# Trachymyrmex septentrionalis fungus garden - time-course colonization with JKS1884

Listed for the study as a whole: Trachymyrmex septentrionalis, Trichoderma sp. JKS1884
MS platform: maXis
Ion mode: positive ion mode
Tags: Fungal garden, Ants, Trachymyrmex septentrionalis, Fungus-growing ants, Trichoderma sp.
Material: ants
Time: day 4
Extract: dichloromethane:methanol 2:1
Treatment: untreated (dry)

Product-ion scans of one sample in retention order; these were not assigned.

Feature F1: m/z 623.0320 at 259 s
540.005	100
623.032	91
477.989	38
558.016	33
393.971	22
475.993	22
455.987	20
415.972	15
413.976	15
331.953	12
541.009	11
351.960	10
289.942	7
457.983	7
478.988	5
353.956	5
333.950	5
559.018	4

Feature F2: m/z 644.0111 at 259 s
644.014	100
602.025	77
603.025	22
562.016	10
604.047	10
352.939	9
457.980	9
100.953	8
582.015	8
544.892	8
362.775	8
540.040	7
216.124	7
135.002	7
215.020	7
436.962	7
617.940	7
176.028	7

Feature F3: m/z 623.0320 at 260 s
540.006	100
623.032	99
477.989	39
558.016	35
393.969	23
475.994	22
455.987	19
413.976	14
415.971	14
541.007	13
331.953	12
351.959	10
289.943	7
457.983	6
353.955	5
395.967	5
291.939	5
373.963	5

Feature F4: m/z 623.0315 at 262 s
623.031	100
540.006	94
477.988	35
558.016	35
393.969	21
475.993	20
455.985	19
413.976	14
415.972	13
541.009	12
331.952	10
351.960	9
289.942	7
457.982	5
353.955	5
395.967	5
333.949	5
559.018	4

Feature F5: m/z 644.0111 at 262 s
602.025	100
644.007	81
603.039	22
641.046	11
582.012	10
639.962	10
604.061	9
312.924	8
518.010	8
583.043	7
266.996	7
455.979	7
250.923	7
333.172	7
537.997	7
156.998	6
637.974	6
105.988	6

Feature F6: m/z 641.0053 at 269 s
602.024	100
603.036	30
637.979	20
582.005	11
521.984	10
501.985	7
243.237	7
435.982	7
266.902	7
639.280	6
491.926	6
472.974	6
482.990	6
354.189	6
287.116	5
349.941	5

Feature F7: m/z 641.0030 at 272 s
602.027	100
603.030	30
640.994	29
582.016	16
455.980	14
601.962	10
188.104	9
604.030	9
435.975	9
506.143	8
540.009	7
163.088	7
563.039	7
487.082	7
188.029	7
353.121	7
518.003	6
622.033	6

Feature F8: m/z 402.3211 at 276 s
402.319	100
325.241	30
223.204	30
205.199	13
144.102	12
326.241	9
133.974	8
269.931	7
145.100	6
224.211	6
269.182	6
395.953	6
343.247	6
290.876	5
126.956	5
341.229	5
111.117	5
201.123	5

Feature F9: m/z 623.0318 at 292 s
540.006	100
623.033	96
477.989	40
558.016	34
475.993	23
393.970	23
455.987	20
413.975	14
415.972	14
541.008	12
331.953	11
351.960	10
289.942	7
457.985	7
269.938	5
373.964	5
559.015	5
287.946	5

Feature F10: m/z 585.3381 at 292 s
216.124	100
217.128	16
371.218	15
159.064	12
202.113	12
585.340	9
123.122	8
325.214	6
324.218	5
176.097	5
558.010	5
115.041	5
393.972	4
228.126	4
124.122	4
242.139	4

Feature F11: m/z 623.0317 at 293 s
540.007	100
623.032	92
477.989	42
558.017	37
475.993	24
393.971	24
455.986	21
413.977	15
415.973	14
541.009	12
331.954	12
351.958	9
289.944	8
457.984	8
478.986	5
373.965	5
353.954	5
269.936	5

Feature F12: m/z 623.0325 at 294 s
540.006	100
623.032	91
477.988	41
558.017	34
393.971	25
475.993	24
455.988	21
415.973	16
413.976	14
541.010	13
331.952	13
351.960	10
289.942	6
457.982	6
291.941	5
353.957	5
290.926	5
329.957	5

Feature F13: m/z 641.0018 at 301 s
602.024	100
603.020	29
641.002	16
582.018	15
174.878	10
540.008	9
518.005	8
319.000	8
377.043	8
466.146	7
519.008	7
604.023	7
312.105	7
171.043	6
531.055	6
334.081	6
307.261	6
491.060	6

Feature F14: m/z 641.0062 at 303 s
602.021	100
603.026	28
455.994	18
582.024	17
641.009	17
449.148	16
207.026	14
413.016	13
496.926	13
631.504	13
540.012	13
333.161	12
341.064	12
616.958	11
243.039	11
375.773	11
137.111	11
293.019	11

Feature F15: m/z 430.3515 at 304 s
430.351	100
144.103	35
353.265	34
133.065	13
153.127	12
251.237	11
233.223	9
195.178	8
354.264	8
181.154	8
125.131	7
428.338	6
155.008	5
230.905	5
297.209	5
353.222	5
241.132	4
383.212	4

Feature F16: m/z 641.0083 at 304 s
602.022	100
582.010	15
603.033	14
196.969	11
538.001	10
637.966	10
152.016	10
165.020	10
231.088	10
416.953	10
384.897	10
452.923	10
375.023	9
455.023	9
622.041	9
216.128	9
316.131	8
268.918	8

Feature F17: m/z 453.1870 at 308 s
453.186	100
359.249	15
107.088	9
393.166	7
300.954	6
333.061	6
319.119	6
350.848	6
367.135	5
205.060	5
151.014	5
195.096	5
314.963	5
166.089	5
257.118	5
284.195	5
275.023	5
119.087	4

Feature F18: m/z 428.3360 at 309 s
133.067	100
239.238	13
428.335	11
105.074	9
221.223	8
123.122	5
151.077	5
129.054	4

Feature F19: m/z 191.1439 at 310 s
107.051	100
121.067	37
135.083	11
149.098	10
103.057	9
108.054	9

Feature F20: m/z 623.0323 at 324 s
540.006	100
623.032	90
477.989	38
558.018	31
393.970	24
475.994	23
455.987	21
413.977	16
415.972	15
541.009	14
331.953	13
351.960	9
457.981	7
289.943	7
353.955	5
395.969	5
125.993	5
478.990	4

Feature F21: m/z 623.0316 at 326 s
540.006	100
623.032	95
477.989	39
558.017	35
475.993	24
393.970	24
455.987	19
413.976	15
415.972	14
541.010	12
331.954	11
351.960	10
289.943	8
457.982	6
353.956	6
287.946	5
395.966	5
373.964	5

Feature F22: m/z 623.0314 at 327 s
540.006	100
623.031	96
477.988	42
558.017	36
393.970	25
475.993	23
455.986	21
415.971	18
413.975	17
331.953	13
541.008	12
351.959	9
289.943	9
457.982	6
353.954	6
559.021	5
478.985	5
373.964	5

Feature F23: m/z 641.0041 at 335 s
602.018	100
337.275	44
461.203	32
286.985	20
220.038	20
603.016	14
582.015	14
604.032	14
394.986	13
333.031	13
641.003	12
326.921	11
390.878	11
323.085	10
363.236	10
475.997	10
149.132	10
304.079	10

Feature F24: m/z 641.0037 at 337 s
602.028	100
603.035	29
461.193	24
270.973	19
354.166	18
541.013	15
474.996	13
575.570	13
346.255	12
506.841	12
582.052	12
525.245	12

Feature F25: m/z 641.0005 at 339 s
602.019	100
603.016	20
228.864	17
556.298	16
586.264	16
601.043	14
337.277	14
582.013	13
490.132	13
179.073	13
220.041	12
475.997	12
371.960	12
439.116	12
188.091	11
333.245	11
324.894	11

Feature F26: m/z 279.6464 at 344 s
240.100	100
184.074	42
181.025	34
125.001	22
216.983	19
167.021	13
149.017	13
210.092	11
136.932	10
104.113	9
98.100	9
145.055	9
217.203	8
254.965	8
157.104	8
164.021	8
185.075	8
232.986	7

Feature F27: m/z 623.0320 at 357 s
540.006	100
623.033	91
477.989	39
558.017	34
475.994	25
393.971	23
455.988	21
415.972	14
413.977	14
331.954	12
541.008	12
351.960	10
289.943	8
457.984	6
478.987	5
353.958	5
373.966	5
395.968	5

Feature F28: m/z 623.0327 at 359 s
623.032	100
540.006	99
477.988	38
558.017	35
393.970	23
475.993	23
455.986	20
415.972	15
413.976	14
541.009	12
331.953	11
351.960	9
289.944	7
353.955	6
457.984	6
478.988	5
287.948	5
395.967	4

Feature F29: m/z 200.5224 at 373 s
161.098	100
146.077	22
160.090	18
159.090	10
133.101	7
107.054	6
149.066	6
127.071	6
143.092	6
131.049	5
175.113	5
145.064	5
158.110	5
185.099	5
141.056	5
137.970	4
171.987	4

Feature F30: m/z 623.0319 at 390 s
623.032	100
540.007	97
477.989	42
558.017	38
475.993	24
393.969	24
455.987	21
413.975	15
415.972	14
541.009	12
331.954	12
351.960	11
457.983	7
289.942	7
353.954	6
333.948	6
478.989	5
269.936	5

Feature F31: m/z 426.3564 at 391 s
426.353	100
144.103	28
241.141	9
191.180	9
213.115	7
247.243	7
184.078	7
265.242	6
181.095	6
189.083	6
325.241	6
137.139	6
221.111	5
177.177	5
111.120	5
115.081	5
175.148	5
256.146	5

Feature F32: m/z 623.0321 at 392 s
540.006	100
623.033	92
477.989	42
558.017	35
475.992	25
393.971	25
455.986	21
413.977	17
415.973	12
331.953	12
351.959	11
541.008	10
289.943	8
457.982	8
287.949	6
353.954	5
395.966	5
478.989	5

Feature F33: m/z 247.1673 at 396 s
107.052	100
135.081	36
124.087	32
163.114	30
108.055	13
148.090	12
190.113	8
125.095	6
178.073	5
221.085	5
240.047	4
133.067	4
136.090	4

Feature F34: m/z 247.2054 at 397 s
107.052	100
135.083	53
163.113	34
124.089	11
108.056	10
136.085	9
148.086	8
125.093	5

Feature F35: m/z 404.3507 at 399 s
149.060	100
151.074	49
163.077	42
404.352	27
177.093	27
131.053	25
137.065	16
145.066	14
387.321	12
388.334	11
164.086	11
103.057	10
159.080	10
117.072	10
138.066	9
150.064	8
132.052	7
369.322	7

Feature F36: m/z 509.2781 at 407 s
509.277	100
453.217	13
104.104	9
104.090	6
310.321	6
210.075	5
240.103	5
245.106	5
124.120	5
228.150	4
382.077	4
284.339	4
166.060	4
285.323	4
284.812	4

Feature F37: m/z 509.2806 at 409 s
509.281	100
453.218	12
104.112	11
454.221	10
184.077	9
120.005	9
206.035	6
432.976	6
340.300	6
306.019	5

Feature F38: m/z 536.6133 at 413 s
536.611	100
340.320	23
283.264	15
366.346	6
133.099	3
284.069	3
284.333	3
346.977	3
216.114	3
479.817	3
430.339	3
318.869	3
429.148	2
533.262	2
207.193	2
240.084	2
367.126	2
274.042	2

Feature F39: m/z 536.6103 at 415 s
536.610	100
284.330	12
285.329	4
534.591	3
340.313	3
149.056	3
282.284	3
497.276	3
462.321	3
340.393	3
226.089	3
346.202	2
148.991	2
520.567	2
360.177	2
208.073	2
437.004	2
388.267	2

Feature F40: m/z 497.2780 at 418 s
497.278	100
441.218	30
442.218	11
253.055	4
235.050	4
495.571	4
170.108	3
229.159	3
443.228	3
309.120	2
364.172	2
125.001	2
309.086	2
385.141	2
284.322	2
165.055	2
343.211	2

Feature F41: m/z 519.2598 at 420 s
519.260	100
307.107	10
251.047	9
363.171	8
364.178	3
308.110	3
365.179	3
253.052	2
252.054	2
363.134	1
419.233	1
309.115	1
128.068	1
247.088	1
504.253	1
162.134	1
367.118	1
382.190	1

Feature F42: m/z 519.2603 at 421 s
519.258	100
363.171	13
307.108	8
251.048	7
308.110	3
364.172	3
184.077	2
252.050	2
419.238	2
420.238	1
274.156	1
144.056	1
365.184	1
171.121	1
324.219	1
133.109	1
169.061	1
151.077	1

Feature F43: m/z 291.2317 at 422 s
179.107	100
291.229	20
180.113	18
161.091	10
203.106	7
221.137	7
289.198	6
105.074	5
121.103	5
231.152	5
222.106	5
222.221	5
111.049	5
141.090	5
202.104	5
201.162	4
206.066	4

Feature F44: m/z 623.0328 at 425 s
623.033	100
540.007	100
477.990	40
558.017	33
475.994	23
455.988	23
393.972	21
413.977	15
415.974	15
331.954	12
541.011	12
351.960	7
289.943	6
457.985	5
329.957	5
478.989	4
274.932	4
333.948	4

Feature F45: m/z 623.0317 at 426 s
540.006	100
623.032	95
477.988	42
558.017	32
475.993	23
393.970	23
455.986	21
415.972	15
413.976	15
331.953	14
541.008	13
351.959	9
289.942	7
457.986	7
353.956	6
291.937	6
478.985	6
290.926	5

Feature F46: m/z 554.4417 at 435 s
340.319	100
283.264	37
102.094	19
341.320	19
123.117	13
552.609	12
296.329	10
284.263	9
554.443	7

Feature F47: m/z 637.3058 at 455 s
581.243	100
337.026	79
393.084	55
525.178	46
637.309	30
469.120	22
582.242	18
239.048	17
394.087	16
526.188	10
634.689	9
338.024	8
204.090	7
310.314	6
413.054	6
583.253	6
163.153	6
163.021	6

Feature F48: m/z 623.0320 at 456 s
540.006	100
623.032	93
477.990	38
558.018	31
393.971	25
475.994	24
455.986	22
413.978	16
415.972	15
541.010	14
331.953	12
351.961	10
289.943	8
457.982	7
478.988	5
373.965	5
287.948	4
559.020	4

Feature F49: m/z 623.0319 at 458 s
623.032	100
540.005	98
477.989	40
558.016	32
475.993	25
393.971	22
455.987	19
413.976	16
415.972	13
331.955	12
541.007	10
351.958	9
457.979	7
289.941	6
353.954	5
478.990	5
559.017	5
291.937	4

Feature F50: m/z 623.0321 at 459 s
540.006	100
623.032	89
477.987	40
558.017	34
393.969	23
475.993	23
455.987	20
413.976	16
415.971	15
331.953	13
541.008	12
351.959	10
289.943	8
457.982	8
353.954	6
287.946	5
291.937	4
391.976	4

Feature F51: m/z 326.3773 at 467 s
326.377	100
284.294	11
285.296	2
135.115	1
324.363	1
180.168	1
247.240	1
123.117	1
286.304	1

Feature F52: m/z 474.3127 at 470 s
362.187	100
306.125	79
250.063	42
363.189	25
418.250	13
307.129	10
251.066	6

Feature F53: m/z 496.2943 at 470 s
496.294	100
494.566	18
493.542	2
309.138	1
402.037	1
397.257	1
283.332	1
365.299	1
455.039	1
156.083	1
184.068	1
382.089	1
129.074	1
280.145	1

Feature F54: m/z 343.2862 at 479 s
184.074	100
208.205	58
298.312	16
209.209	12
341.396	8
206.196	6
185.068	6
125.002	6
299.317	5

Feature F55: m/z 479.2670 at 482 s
479.267	100
275.220	8
331.333	8
107.085	8
256.304	8
388.279	6
163.158	6
166.091	6
390.108	6
284.330	6
233.100	6
221.059	5

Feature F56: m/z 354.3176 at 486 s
184.074	100
208.208	53
209.209	14
185.075	11
352.393	11
125.000	6
312.331	6
311.288	5
107.088	5
206.191	4
186.077	4

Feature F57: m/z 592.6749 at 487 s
592.674	100
590.669	6
311.293	2
123.122	2
340.404	2
495.045	1
368.362	1
284.336	1
312.333	1
282.326	1
341.389	1
286.316	1
485.424	1
396.401	1
571.413	1
155.096	1

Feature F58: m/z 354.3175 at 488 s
184.073	100
208.205	64
125.001	14
352.398	12
186.080	7
209.210	6

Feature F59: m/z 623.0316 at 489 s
540.006	100
623.031	91
477.989	46
558.016	32
393.970	23
475.991	22
455.988	16
413.977	15
331.953	13
541.007	11
415.968	11
351.958	9
457.985	8
353.957	6
287.949	5
289.941	5
125.994	5
478.987	5

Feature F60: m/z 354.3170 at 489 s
184.074	100
208.206	63
352.394	21
125.000	11
209.209	10
123.086	5
185.072	5
